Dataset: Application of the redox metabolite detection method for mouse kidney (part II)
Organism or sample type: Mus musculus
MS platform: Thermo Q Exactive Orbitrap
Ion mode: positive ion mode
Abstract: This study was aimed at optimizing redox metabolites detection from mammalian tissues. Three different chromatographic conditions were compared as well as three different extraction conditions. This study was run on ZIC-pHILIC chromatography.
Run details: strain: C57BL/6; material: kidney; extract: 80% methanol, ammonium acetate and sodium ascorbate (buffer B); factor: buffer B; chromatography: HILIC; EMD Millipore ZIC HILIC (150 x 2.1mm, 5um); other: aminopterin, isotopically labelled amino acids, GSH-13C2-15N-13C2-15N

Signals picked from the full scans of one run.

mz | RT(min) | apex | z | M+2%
276.831 | 20.60 | 9.3e5 | - | -
376.788 | 20.60 | 8.1e5 | 1 | 39
414.744 | 20.60 | 5.3e5 | - | -
234.840 | 20.60 | 2.9e5 | - | -
180.871 | 20.60 | 2.1e5 | - | -
640.699 | 20.60 | 2.0e5 | - | -
614.656 | 20.60 | 1.9e5 | 1 | 60
538.745 | 20.60 | 1.9e5 | - | -
776.613 | 20.60 | 1.8e5 | 1 | 83
714.612 | 20.60 | 1.3e5 | - | -
716.611 | 20.60 | 1.2e5 | - | -
440.786 | 20.60 | 9.7e4 | - | -
318.783 | 20.60 | 8.9e4 | - | -
680.656 | 20.60 | 8.2e4 | - | -
540.743 | 20.60 | 7.4e4 | - | -
719.647 | 20.60 | 6.8e4 | 1 | -
761.638 | 20.60 | 6.6e4 | - | -
638.700 | 20.63 | 3.9e5 | - | -
278.829 | 20.63 | 2.9e5 | - | -
578.699 | 20.63 | 1.6e5 | - | -
516.698 | 20.63 | 1.2e5 | - | -
876.571 | 20.63 | 7.0e4 | - | -
878.569 | 20.63 | 6.4e4 | - | -
752.568 | 20.65 | 9.3e4 | - | -
738.656 | 20.65 | 8.5e4 | - | -
756.603 | 20.65 | 8.0e4 | 1 | -
637.669 | 20.65 | 7.8e4 | - | -
718.647 | 20.65 | 7.2e4 | - | -
646.655 | 20.65 | 6.9e4 | - | -
854.523 | 20.65 | 6.6e4 | - | -
746.611 | 20.65 | 6.4e4 | - | -
687.647 | 20.65 | 6.4e4 | - | -
727.634 | 20.65 | 6.4e4 | - | -
478.742 | 20.68 | 2.0e5 | - | -
140.917 | 20.68 | 7.2e4 | - | -
814.569 | 20.70 | 1.2e5 | - | -
652.612 | 20.70 | 1.0e5 | - | -
898.551 | 20.70 | 8.4e4 | - | -
452.699 | 20.73 | 1.8e5 | - | -
588.690 | 20.73 | 6.8e4 | - | -
258.110 | 20.73 | 6.6e4 | - | -
552.656 | 20.75 | 1.4e5 | - | -
760.639 | 20.75 | 1.2e5 | - | -
598.682 | 20.75 | 1.2e5 | - | -
636.639 | 20.75 | 8.4e4 | - | -
606.669 | 20.75 | 6.3e4 | - | -
696.633 | 20.78 | 7.5e4 | - | -
662.681 | 20.80 | 9.5e4 | - | -
